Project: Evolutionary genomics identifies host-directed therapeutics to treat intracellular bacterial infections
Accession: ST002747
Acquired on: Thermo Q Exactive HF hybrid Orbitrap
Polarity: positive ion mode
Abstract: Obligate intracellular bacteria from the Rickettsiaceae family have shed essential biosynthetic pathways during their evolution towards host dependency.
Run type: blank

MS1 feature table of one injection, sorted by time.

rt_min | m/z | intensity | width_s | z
3.56 | 174.1852 | 3.1e5 | 6 | -
3.56 | 101.1073 | 2.3e5 | 29 | -
3.58 | 196.1174 | 1.0e5 | 12 | -
3.58 | 196.2218 | 8.4e4 | 9 | -
3.59 | 72.0444 | 1.2e5 | 8 | -
3.60 | 248.1241 | 8.2e4 | 11 | -
3.62 | 196.1796 | 2.6e5 | 14 | -
3.63 | 60.0446 | 1.1e6 | 4 | -
3.64 | 178.0354 | 8.1e4 | 18 | -
3.65 | 326.2537 | 1.0e5 | 5 | -
3.65 | 681.4834 | 1.4e5 | 53 | -
3.65 | 107.0703 | 1.4e5 | 16 | -
3.67 | 214.0300 | 9.4e4 | 5 | -
3.67 | 214.1443 | 8.7e4 | 7 | -
3.67 | 196.1902 | 7.0e4 | 9 | -
3.68 | 680.4802 | 2.9e5 | 60 | -
3.70 | 220.1697 | 7.7e4 | 16 | -
3.71 | 178.1074 | 1.1e5 | 38 | -
3.72 | 214.1052 | 1.3e5 | 3 | -
3.72 | 196.1514 | 7.3e4 | 4 | -
3.73 | 132.1021 | 8.5e5 | 6 | -
3.73 | 214.1016 | 3.9e5 | 34 | -
3.73 | 214.0703 | 1.0e5 | 21 | -
3.74 | 197.1676 | 1.4e5 | 4 | -
3.74 | 177.1485 | 7.6e4 | 50 | -
3.77 | 187.1263 | 1.6e5 | 255 | -
3.77 | 77.0391 | 2.4e5 | 9 | -
3.77 | 214.1052 | 1.2e5 | 5 | -
3.78 | 759.5859 | 6.9e4 | 10 | -
3.79 | 197.1677 | 1.4e5 | 3 | -
3.79 | 116.1434 | 3.3e5 | 46 | -
3.79 | 196.1525 | 8.7e4 | 4 | -
3.80 | 132.1019 | 1.1e6 | 16 | -
3.80 | 156.1383 | 4.4e5 | 8 | 1
3.80 | 123.0917 | 2.0e5 | 10 | -
3.81 | 114.0914 | 9.7e5 | 23 | -
3.81 | 88.0757 | 7.5e5 | 9 | -
3.81 | 432.2379 | 1.4e5 | 83 | -
3.81 | 111.0917 | 1.3e5 | 11 | -
3.82 | 198.1764 | 3.7e5 | 207 | -
3.82 | 60.0446 | 1.2e6 | 8 | -
3.82 | 86.0964 | 9.4e5 | 16 | -
3.82 | 124.0393 | 1.4e5 | 20 | -
3.83 | 169.9773 | 1.1e5 | 26 | -
3.83 | 189.1486 | 6.8e4 | 35 | -
3.86 | 60.0446 | 1.1e6 | 2 | -
3.86 | 204.0979 | 5.4e5 | 9 | 1
3.86 | 120.0556 | 1.3e5 | 32 | -
3.86 | 196.1529 | 8.2e4 | 9 | -
3.87 | 228.1958 | 5.3e5 | 218 | -
3.87 | 196.1194 | 1.1e5 | 8 | -
3.88 | 234.0971 | 1.0e6 | 196 | -
3.88 | 92.0369 | 6.0e5 | 4 | -
3.88 | 146.1539 | 4.8e5 | 10 | 1
3.88 | 116.1434 | 3.5e5 | 13 | -
3.88 | 537.5352 | 3.3e5 | 167 | 1
3.88 | 196.1893 | 7.2e4 | 4 | -
3.88 | 86.0964 | 1.0e6 | 10 | 1
3.88 | 162.0760 | 6.4e5 | 130 | 1
3.88 | 247.0924 | 8.1e4 | 3 | -
3.88 | 230.9825 | 7.2e4 | 21 | -
3.88 | 233.1535 | 6.3e4 | 9 | -
3.89 | 116.0706 | 9.4e5 | 17 | -
3.89 | 663.4536 | 9.8e4 | 13 | 1
3.89 | 212.1362 | 8.3e4 | 14 | -
3.90 | 214.0328 | 1.2e5 | 28 | -
3.90 | 214.0703 | 1.0e5 | 21 | -
3.90 | 60.0446 | 1.0e6 | 7 | -
3.93 | 197.1677 | 1.3e5 | 24 | -
3.93 | 415.2113 | 6.5e4 | 33 | -
3.93 | 88.0757 | 7.5e5 | 6 | -
3.93 | 196.1800 | 3.0e5 | 42 | -
3.93 | 311.1851 | 8.4e4 | 15 | -
3.94 | 72.0808 | 6.0e5 | 4 | -
3.94 | 214.1010 | 3.1e5 | 16 | -
3.96 | 214.1086 | 1.0e5 | 12 | -
3.96 | 232.2100 | 8.8e4 | 11 | -
3.97 | 92.0369 | 5.7e5 | 4 | -
3.98 | 191.9937 | 7.2e4 | 5 | -
3.98 | 200.1644 | 6.7e4 | 8 | -
4.00 | 60.0446 | 1.0e6 | 4 | -
4.00 | 371.3268 | 2.2e5 | 39 | -
4.00 | 139.0502 | 1.9e5 | 8 | -
4.00 | 152.1281 | 9.5e4 | 29 | -
4.00 | 214.1483 | 1.1e5 | 15 | -
4.01 | 196.2183 | 8.9e4 | 9 | -
4.02 | 119.1258 | 7.2e5 | 41 | -
4.02 | 72.0808 | 5.4e5 | 5 | -
4.04 | 60.0446 | 1.1e6 | 5 | -
4.04 | 88.0757 | 7.4e5 | 14 | -
4.04 | 92.0369 | 6.0e5 | 10 | -
4.04 | 214.1086 | 1.0e5 | 10 | -
4.05 | 159.0764 | 2.3e5 | 19 | -
4.05 | 94.0651 | 1.8e5 | 88 | -
4.05 | 214.0350 | 7.5e4 | 8 | -
4.06 | 214.1119 | 7.8e4 | 15 | -
4.07 | 214.0661 | 8.0e4 | 4 | -
4.09 | 336.3260 | 6.5e4 | 46 | -
4.09 | 205.1585 | 6.4e4 | 26 | -
4.10 | 214.0309 | 1.3e5 | 3 | -
